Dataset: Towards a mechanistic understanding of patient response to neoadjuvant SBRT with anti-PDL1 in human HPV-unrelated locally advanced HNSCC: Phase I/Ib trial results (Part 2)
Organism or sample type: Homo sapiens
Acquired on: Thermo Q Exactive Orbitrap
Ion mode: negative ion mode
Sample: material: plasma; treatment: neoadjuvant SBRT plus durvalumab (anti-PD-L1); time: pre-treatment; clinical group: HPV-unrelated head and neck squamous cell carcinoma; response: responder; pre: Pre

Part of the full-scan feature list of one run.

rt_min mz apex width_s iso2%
0.64 108.019 9.2e4 3 -
0.64 197.807 1.7e5 1 -
0.64 195.810 1.4e5 1 -
0.64 248.863 1.1e5 2 -
0.64 300.005 7.1e4 2 -
0.65 103.951 1.7e5 2 -
0.65 250.861 1.5e5 2 -
0.65 120.926 1.6e5 1 -
0.65 336.909 1.4e5 1 -
0.65 178.006 1.3e5 1 -
0.65 244.897 1.2e5 1 -
0.65 110.023 9.2e4 3 -
0.66 336.947 1.7e5 1 -
0.66 295.052 1.7e5 1 -
0.66 460.959 1.6e5 1 -
0.66 166.012 1.6e5 1 -
0.66 514.930 1.6e5 1 -
0.66 528.946 1.5e5 1 -
0.66 142.011 1.4e5 1 -
0.66 380.953 1.3e5 1 -
0.66 402.938 1.2e5 1 -
0.66 172.985 1.1e5 1 -
0.66 183.015 1.1e5 2 -
0.66 72.008 1.1e5 2 -
0.66 320.034 1.1e5 2 -
0.66 246.960 9.9e4 1 -
0.66 96.008 9.7e4 3 -
0.66 542.962 8.3e4 1 -
0.66 610.948 8.0e4 2 -
0.66 73.028 1.7e5 2 -
0.66 293.049 1.6e5 2 -
0.66 153.016 1.6e5 1 -
0.66 285.989 1.5e5 3 -
0.66 567.006 1.3e5 4 -
0.66 551.032 1.2e5 3 -
0.66 403.083 1.2e5 1 -
0.66 337.054 1.2e5 2 -
0.66 134.035 1.0e5 4 -
0.66 336.971 9.2e4 6 -
0.66 323.038 9.0e4 1 -
0.66 619.020 7.9e4 4 -
0.66 236.065 7.1e4 2 -
0.66 500.915 6.6e4 2 -
0.67 91.029 1.4e5 5 -
0.67 102.055 1.3e5 2 -
0.67 278.062 1.3e5 1 -
0.67 264.046 1.1e5 1 -
0.67 142.050 8.8e4 2 -
0.67 100.039 7.2e4 2 -
0.67 360.065 6.4e4 1 -
0.67 286.997 4.2e4 4 -
0.67 145.539 4.2e4 5 -
0.68 144.011 1.6e5 1 -
0.68 187.097 1.4e5 1 -
0.68 146.081 1.4e5 2 -
0.68 146.027 1.4e5 1 -
0.68 252.046 1.3e5 2 -
0.68 183.027 1.2e5 2 -
0.68 151.025 1.2e5 1 -
0.68 200.032 1.0e5 1 -
0.68 173.496 7.1e4 9 -
0.68 166.007 5.2e4 3 -
0.68 284.033 5.0e4 2 -
0.68 322.995 4.4e4 2 -
0.68 143.977 4.0e4 6 -
0.68 516.889 3.8e4 4 -
0.69 186.113 1.7e5 1 -
0.69 228.064 1.6e5 1 -
0.69 378.055 1.5e5 1 -
0.69 444.084 1.4e5 1 -
0.69 230.046 1.4e5 1 -
0.69 634.994 1.4e5 5 -
0.69 376.097 1.2e5 1 -
0.69 350.024 7.6e4 1 -
0.69 402.037 7.5e4 2 -
0.69 442.002 5.7e4 5 -
0.69 227.101 5.3e4 6 -
0.69 568.964 1.3e5 5 -
0.69 418.974 1.2e5 5 -
0.69 688.966 1.1e5 5 -
0.69 702.981 8.6e4 5 -
0.69 650.967 7.1e4 5 -
0.69 718.955 6.8e4 4 -
0.69 390.982 5.7e4 5 -
0.69 716.996 5.6e4 4 -
0.69 404.004 4.1e4 4 -
0.70 636.952 1.2e5 5 -
0.70 130.943 1.0e5 4 -
0.70 389.988 7.4e4 5 -
0.70 672.992 6.1e4 5 -
0.70 285.086 4.3e4 3 -
0.70 786.942 4.3e4 3 -
0.70 420.932 2.9e4 4 -
0.70 142.011 2.9e4 2 -
0.71 271.070 5.9e4 3 -
0.71 652.927 4.5e4 3 -
0.71 132.056 3.5e4 4 -
0.71 598.892 2.6e4 3 -
0.71 366.898 2.5e4 4 -
0.72 458.930 1.7e5 5 -
0.72 622.936 1.4e5 4 -
0.72 322.955 1.3e5 6 -
0.72 576.973 1.2e5 5 -
0.72 674.950 1.1e5 4 -
0.72 590.988 1.1e5 6 -
0.72 704.939 1.1e5 4 -
0.72 690.924 8.8e4 4 -
0.72 658.976 6.0e4 4 -
0.72 638.910 5.7e4 4 -
0.72 770.968 5.5e4 3 -
0.72 624.895 5.2e4 4 -
0.72 744.897 5.0e4 3 -
0.72 706.898 4.8e4 4 -
0.72 644.961 4.8e4 4 -
0.72 756.953 4.6e4 4 -
0.72 692.882 4.5e4 3 -
0.72 474.904 4.0e4 4 -
0.72 406.956 3.4e4 3 -
0.72 788.900 3.4e4 3 -
0.72 406.916 3.2e4 4 -
0.72 584.876 3.1e4 2 -
0.72 150.066 3.1e4 7 -
0.72 542.932 3.0e4 2 -
0.72 448.901 2.9e4 3 -
0.72 388.922 2.9e4 5 -
0.72 540.974 2.9e4 3 -
0.72 854.928 2.8e4 3 -
0.72 714.907 2.6e4 2 -
0.72 127.039 2.6e4 4 -
0.72 351.021 2.5e4 6 -
0.72 840.914 2.5e4 2 -
0.72 526.958 2.4e4 3 -
0.72 366.985 2.2e4 6 -
0.73 592.947 1.7e5 4 -
0.73 210.962 1.6e5 7 -
0.73 376.927 1.6e5 5 -
0.73 578.931 1.5e5 5 -
0.73 526.917 1.3e5 5 16
0.73 213.085 1.3e5 7 -
0.73 480.954 1.2e5 4 -
0.73 660.935 1.1e5 4 -
0.73 187.006 1.0e5 4 -
0.73 362.911 9.5e4 5 -
0.73 676.909 8.4e4 4 -
0.73 564.915 7.8e4 4 -
0.73 562.957 7.3e4 4 -
0.73 556.907 6.0e4 4 -
0.73 662.893 5.1e4 4 -
0.73 632.903 4.9e4 4 -
0.73 772.927 4.6e4 4 -
0.73 758.911 4.5e4 4 -
0.73 742.938 4.3e4 3 -
0.73 548.941 4.1e4 4 -
0.73 170.118 3.2e4 3 -
0.73 730.881 3.1e4 2 -
0.73 678.867 2.9e4 3 -
0.74 414.925 1.7e5 5 -
0.74 512.902 1.3e5 4 -
0.74 444.914 1.2e5 5 -
0.74 608.921 1.1e5 5 -
0.74 594.905 8.9e4 4 -
0.74 294.924 6.4e4 7 -
0.74 610.879 4.4e4 3 -
0.74 488.920 4.1e4 4 -
0.74 630.945 4.1e4 3 -
0.74 728.922 3.4e4 3 -
0.74 294.963 3.3e4 5 -
0.74 502.873 2.9e4 3 -
0.74 774.885 2.5e4 2 -
0.74 618.888 2.4e4 3 -
0.74 392.901 2.4e4 7 -
0.74 258.016 1.6e4 4 -
0.74 398.951 1.7e5 4 -
0.74 308.940 9.3e4 6 -
0.74 580.889 6.3e4 4 -
0.74 646.919 5.7e4 4 -
0.74 542.891 4.0e4 5 -
0.74 528.875 3.3e4 4 -
0.74 596.863 2.6e4 3 -
0.74 634.862 2.4e4 2 -
0.74 329.039 2.2e4 8 -
0.74 716.866 1.8e4 1 -
0.74 241.091 1.5e4 5 -
0.75 482.912 9.7e4 4 -
0.75 466.938 7.2e4 4 -
0.75 430.899 7.1e4 6 -
0.75 498.886 6.7e4 3 -
0.75 348.896 6.2e4 4 -
0.75 416.883 3.9e4 4 -
0.75 648.877 3.4e4 4 -
0.75 486.899 3.3e4 4 -
0.75 430.936 3.0e4 4 -
0.75 534.925 2.9e4 3 -
0.75 514.860 2.3e4 2 -
0.75 582.847 2.3e4 2 -
0.75 746.853 2.3e4 2 -
0.75 324.890 1.9e4 3 -
0.75 664.851 1.8e4 2 -
0.75 349.060 1.5e4 2 -
0.75 196.946 1.0e5 6 -
